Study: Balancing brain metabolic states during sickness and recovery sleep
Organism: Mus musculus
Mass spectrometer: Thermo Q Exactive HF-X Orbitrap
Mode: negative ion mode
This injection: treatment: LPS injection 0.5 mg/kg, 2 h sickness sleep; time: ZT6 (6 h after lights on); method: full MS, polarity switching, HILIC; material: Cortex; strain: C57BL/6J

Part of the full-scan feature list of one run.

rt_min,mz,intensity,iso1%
1.75,91.030,7.5e5,-
1.75,82.041,6.5e5,-
1.75,92.025,5.9e5,-
1.75,136.051,5.3e5,-
1.75,111.056,4.9e5,-
1.75,110.036,4.9e5,-
1.75,124.051,4.6e5,-
1.75,120.056,4.4e5,-
1.75,520.340,4.4e5,34
1.75,463.282,4.1e5,-
1.75,419.256,4.1e5,-
1.75,81.046,3.7e5,-
1.75,147.067,3.6e5,-
1.75,97.040,3.2e5,-
1.77,254.116,2.1e6,-
1.77,151.040,8.6e5,-
1.77,131.071,8.1e5,-
1.77,418.244,4.0e5,-
1.77,208.103,3.6e5,-
1.77,252.100,2.8e5,-
1.78,138.019,3.9e6,-
1.78,174.040,2.7e6,-
1.78,164.978,2.6e6,-
1.78,494.324,1.9e6,-
1.78,464.277,1.1e6,-
1.78,194.988,8.3e5,-
1.78,420.985,6.2e5,-
1.78,152.995,4.6e5,-
1.78,283.276,4.5e5,-
1.78,468.248,4.5e5,-
1.78,180.019,4.2e5,-
1.78,483.115,2.8e5,-
1.80,135.045,9.4e5,-
1.80,238.127,7.5e5,-
1.80,185.082,4.9e5,-
1.80,236.105,4.7e5,-
1.80,159.102,4.5e5,-
1.80,293.150,4.4e5,-
1.80,159.066,4.0e5,-
1.80,157.050,3.9e5,-
1.80,172.098,3.7e5,-
1.80,297.134,3.6e5,-
1.80,187.061,2.8e5,-
1.82,117.055,4.4e6,-
1.82,73.029,3.3e6,-
1.82,85.029,2.5e6,-
1.82,123.021,1.7e6,-
1.82,359.030,1.4e6,-
1.82,78.959,1.1e6,-
1.82,103.040,1.0e6,-
1.82,201.113,6.7e5,-
1.82,143.035,5.4e5,-
1.82,130.051,4.5e5,-
1.82,156.066,4.5e5,-
1.82,173.045,4.4e5,-
1.82,170.082,4.0e5,-
1.82,137.035,3.7e5,-
1.82,226.108,3.6e5,-
1.82,201.077,3.3e5,-
1.82,312.145,2.9e5,-
1.84,107.036,3.0e6,-
1.84,96.969,2.5e6,-
1.84,132.056,1.4e6,-
1.84,123.056,1.2e6,-
1.84,121.052,1.0e6,-
1.84,163.062,8.7e5,-
1.84,131.036,8.0e5,-
1.84,133.052,7.8e5,-
1.84,148.051,7.4e5,-
1.84,145.052,7.4e5,-
1.84,244.118,7.0e5,-
1.84,122.036,6.4e5,-
1.84,134.036,6.0e5,-
1.84,108.020,4.5e5,-
1.84,118.041,4.4e5,-
1.84,175.062,3.9e5,-
1.84,91.030,3.6e5,-
1.84,173.082,3.4e5,-
1.86,188.092,2.1e6,7
1.86,156.946,1.3e6,-
1.86,102.056,1.2e6,-
1.86,187.097,8.8e5,-
1.86,237.091,7.8e5,-
1.86,86.975,5.4e5,-
1.86,146.045,3.1e5,-
1.88,169.098,3.8e6,9
1.88,93.001,1.1e6,-
1.88,140.071,4.7e5,-
1.88,189.076,3.8e5,-
1.88,215.092,3.3e5,-
1.90,123.021,4.1e6,4
1.90,170.996,1.3e6,-
1.90,171.066,8.7e5,-
1.90,101.024,8.5e5,-
1.90,242.103,7.0e5,14
1.90,234.923,6.0e5,-
1.90,139.016,3.3e5,-
1.90,215.056,2.8e5,-
1.92,121.029,4.5e6,-
1.92,96.969,2.5e6,-
1.92,147.030,4.5e5,-
1.99,172.957,4.9e5,-
1.99,377.141,4.8e5,-
2.01,138.019,4.0e6,-
2.01,174.956,2.1e6,-
2.08,129.092,2.7e6,-
2.12,105.055,6.0e5,-
2.14,143.107,3.9e6,-
2.14,123.902,5.7e5,-
2.16,87.045,3.5e6,-
2.16,74.997,1.1e6,-
2.18,138.019,3.8e6,-
2.18,105.936,6.5e5,-
2.18,194.868,3.4e5,-
2.20,121.040,2.1e6,-
2.20,74.997,1.0e6,-
2.20,129.038,4.8e5,-
2.20,107.934,3.3e5,-
2.25,87.045,3.6e6,-
2.25,108.996,3.5e5,-
2.27,106.041,1.4e6,-
2.27,114.936,9.4e5,-
2.27,190.144,3.5e5,-
2.33,89.024,3.1e6,-
2.33,84.009,2.2e6,-
2.34,101.060,4.8e6,-
2.34,87.045,4.1e6,-
2.34,73.029,3.7e6,-
2.34,129.092,2.8e6,-
2.36,143.107,3.8e6,-
2.36,166.051,3.0e5,-
2.38,242.007,3.8e5,-
2.40,121.029,4.6e6,-
2.42,219.175,4.3e6,-
2.44,101.060,4.8e6,-
2.44,179.011,2.7e6,-
2.44,135.971,4.7e5,-
2.48,121.040,3.7e6,-
2.48,174.040,2.9e6,-
2.49,73.029,4.0e6,-
2.49,106.041,3.0e6,-
2.51,269.248,3.0e5,-
2.53,107.036,3.8e6,-
2.53,109.040,3.6e6,-
2.53,83.025,3.2e6,-
2.53,91.030,3.2e6,-
2.53,129.092,2.8e6,-
2.53,132.056,2.3e6,-
2.53,120.056,2.1e6,-
2.53,145.052,2.0e6,-
2.53,107.044,1.8e6,-
2.53,133.052,1.7e6,-
2.53,130.041,1.5e6,-
2.53,105.046,1.3e6,-
2.53,163.062,1.2e6,-
2.53,136.051,1.2e6,-
2.53,121.052,1.2e6,-
2.53,118.041,1.1e6,-
2.53,147.067,1.1e6,-
2.53,123.056,1.1e6,-
2.53,150.067,1.1e6,-
2.53,157.052,9.3e5,-
2.53,186.078,9.1e5,-
2.53,159.067,8.5e5,-
2.53,110.036,8.5e5,-
2.53,122.036,7.4e5,-
2.53,171.066,7.2e5,-
2.53,134.036,6.8e5,-
2.53,146.072,6.7e5,-
2.53,138.067,6.0e5,-
2.53,107.025,6.0e5,-
2.53,96.056,5.9e5,-
2.53,134.072,5.8e5,-
2.53,144.056,5.6e5,-
2.53,95.025,5.3e5,-
2.53,140.046,4.5e5,-
2.53,173.082,4.4e5,-
2.55,114.936,8.1e5,-
2.57,75.004,2.3e6,-
2.59,75.014,3.7e6,-
2.59,73.029,3.3e6,-
2.59,150.004,6.2e5,-
2.62,75.014,2.2e6,-
2.64,115.003,4.2e5,-
2.66,241.217,4.4e5,-
2.68,109.040,3.1e6,-
2.68,130.944,6.7e5,-
2.68,115.920,6.3e5,-
2.70,143.107,3.4e6,-
2.70,76.012,2.3e6,-
2.70,105.045,1.1e6,-
2.70,159.067,7.4e5,-
2.77,135.945,2.6e6,4
2.77,114.936,1.0e6,-
2.77,524.277,5.1e5,-
2.79,121.029,4.4e6,-
2.79,339.199,3.7e5,-
2.81,71.014,4.2e5,-
2.83,147.067,1.1e6,-
2.85,248.079,2.6e6,-
2.87,112.985,1.7e6,-
2.87,116.928,1.0e6,-
2.89,132.056,3.1e6,-
2.89,171.067,1.3e6,-
2.89,154.087,1.2e6,-
2.89,162.067,7.1e5,-
2.89,198.078,6.8e5,-
2.89,146.072,6.4e5,-
2.89,173.046,4.7e5,-
2.89,89.014,4.0e5,-
2.89,212.094,3.7e5,-
2.91,133.991,3.6e6,-
2.91,145.052,3.4e6,-
2.91,124.051,1.7e6,-
2.91,147.067,1.6e6,-
2.91,148.051,1.4e6,-
2.91,81.046,1.4e6,-
2.91,76.988,1.3e6,-
2.91,159.067,1.2e6,-
2.91,111.056,1.1e6,-
2.91,68.014,9.4e5,-
2.91,95.025,8.3e5,-
2.91,97.040,8.2e5,-
2.91,177.078,7.4e5,-
2.91,175.062,7.3e5,-
2.91,162.078,7.0e5,-
2.91,123.067,6.7e5,-
2.91,134.072,6.7e5,-
2.91,69.009,6.6e5,-
2.91,135.067,6.5e5,-
2.91,144.056,6.4e5,-
2.91,65.998,6.2e5,-
2.91,213.089,6.1e5,-
2.91,66.010,6.1e5,-
2.91,161.083,6.0e5,-
2.91,239.140,5.6e5,-
2.91,134.059,5.0e5,-
2.91,80.965,5.0e5,-
2.91,148.062,4.8e5,-
2.91,114.019,4.4e5,-
2.91,184.062,4.3e5,-
2.91,190.073,3.6e5,-
2.91,152.046,3.2e5,-
2.91,201.089,3.2e5,-
2.91,204.089,3.0e5,-
2.91,227.104,3.0e5,-
2.91,135.031,3.0e5,-
2.91,67.030,2.9e5,-
2.92,91.030,4.2e6,5
2.92,82.041,3.6e6,-
2.92,135.945,3.5e6,-
2.92,120.056,2.8e6,-
2.92,92.025,2.7e6,-
2.92,133.051,2.6e6,-
2.92,130.041,2.3e6,-
2.92,131.036,2.2e6,-
2.92,121.051,2.2e6,-
2.92,163.062,2.0e6,8
2.92,105.046,1.9e6,-
2.92,136.051,1.8e6,6
2.92,190.054,1.8e6,15
2.92,265.147,1.6e6,15
2.92,137.940,1.5e6,-
2.92,134.036,1.5e6,-
2.92,186.078,1.4e6,-
2.92,118.041,1.4e6,-
2.92,110.036,1.3e6,-
2.92,157.052,1.3e6,-
2.92,208.064,1.3e6,-
2.92,114.936,1.2e6,-
2.92,172.062,1.1e6,-
2.92,87.008,1.1e6,-
2.92,99.020,1.1e6,-
2.92,107.025,1.0e6,-
2.92,325.184,1.0e6,-
2.92,150.067,1.0e6,-
2.92,311.168,1.0e6,23
2.92,138.067,9.5e5,-
2.92,90.010,8.9e5,-
2.92,96.056,8.4e5,-
2.92,82.030,8.4e5,-
2.92,241.072,8.2e5,27
2.92,108.020,8.1e5,-
2.92,86.025,7.7e5,-
2.92,149.046,7.2e5,-
2.92,478.293,7.0e5,21
2.92,116.025,6.8e5,-
2.92,173.083,6.7e5,-
2.92,108.056,6.6e5,-
2.92,189.078,5.7e5,-
2.92,225.089,5.7e5,-
2.92,104.025,5.6e5,-
2.92,98.024,5.4e5,-
2.92,116.934,5.2e5,-
2.92,248.581,5.0e5,-
2.92,297.152,4.7e5,-
2.92,279.163,4.7e5,-
2.92,93.009,4.6e5,-
2.92,136.991,4.6e5,-
2.92,161.046,4.4e5,-
2.92,146.036,4.1e5,-
2.92,188.094,4.0e5,-
2.92,293.179,3.9e5,-
2.92,119.061,3.9e5,-
2.92,165.078,3.8e5,-
2.92,185.083,3.8e5,-
2.92,97.004,3.5e5,-
2.92,164.082,3.5e5,-
2.92,117.020,3.4e5,-
2.92,135.056,3.4e5,-
2.92,112.999,3.3e5,-
2.92,160.051,3.2e5,-
2.92,216.089,3.2e5,-
2.92,275.168,3.1e5,-
2.92,500.277,3.1e5,-
2.92,243.099,2.8e5,-
2.94,452.277,1.6e6,-
2.94,126.031,1.2e6,-
2.94,582.341,8.7e5,-
2.94,584.356,5.9e5,-
2.94,241.996,5.3e5,-
2.94,253.217,4.7e5,-
2.94,480.309,4.2e5,-
2.96,409.235,4.3e6,27
2.96,143.035,4.1e6,-
2.96,321.155,3.8e6,-
2.96,329.019,3.7e6,-
2.96,199.595,3.1e6,26
2.96,110.975,3.0e6,-
2.96,99.009,2.3e6,-
2.96,435.251,2.1e6,-
2.96,129.055,2.1e6,-
2.96,469.099,1.6e6,-
2.96,131.035,1.4e6,-
2.96,226.108,1.2e6,-
2.96,261.134,1.2e6,-
2.96,494.324,1.1e6,-
2.96,133.087,1.1e6,-
2.96,137.035,1.1e6,-
2.96,308.163,1.1e6,-
2.96,227.140,1.0e6,-
2.96,251.103,9.4e5,-
2.96,156.066,9.0e5,-
2.96,159.102,8.7e5,-
2.96,170.082,8.5e5,-
2.96,188.057,6.8e5,-
2.96,273.091,6.6e5,-
2.96,122.032,6.5e5,-
2.96,122.072,6.4e5,-
2.96,99.045,5.6e5,-
2.96,158.046,5.0e5,-
2.96,201.124,4.8e5,-
2.96,112.040,4.7e5,-
2.96,100.040,4.5e5,-
2.96,201.077,4.5e5,-
2.96,342.166,4.3e5,-
2.96,156.030,4.2e5,-
2.96,185.045,3.9e5,-
2.96,113.024,3.9e5,-
2.96,215.092,3.8e5,-
2.96,231.135,3.8e5,-
2.96,100.004,3.4e5,-
2.96,145.087,3.4e5,-
2.96,157.050,3.3e5,-
2.96,141.055,3.2e5,-
2.96,159.030,3.1e5,-
2.96,166.051,3.1e5,-
2.96,199.061,2.9e5,-
2.96,215.104,2.8e5,-
2.98,132.012,3.8e6,-
2.98,115.040,3.2e6,-
2.98,134.047,2.4e6,-
2.98,111.008,2.2e6,-
2.98,130.051,2.1e6,-
2.98,152.534,1.6e6,-
2.98,151.051,1.6e6,-
2.98,111.020,1.3e6,-
2.98,236.004,1.2e6,-
2.98,247.118,1.1e6,-
2.98,278.114,1.1e6,-
2.98,143.071,9.4e5,-
2.98,241.083,7.4e5,-
2.98,131.071,6.2e5,-
2.98,187.062,4.5e5,-
2.98,568.267,3.8e5,-
2.98,127.040,3.4e5,-
2.98,103.999,3.2e5,-
2.98,185.082,3.1e5,-
2.98,244.130,2.9e5,-
3.00,306.076,6.7e5,-
3.00,432.180,5.9e5,-
3.00,88.040,5.2e5,-
3.00,189.034,5.1e5,-
3.00,74.991,2.8e5,-
3.02,89.017,1.4e6,-
3.02,89.023,8.9e5,-
3.02,378.241,8.3e5,20
3.02,917.478,6.9e5,113
3.04,132.056,3.8e6,-
3.04,121.052,2.5e6,-
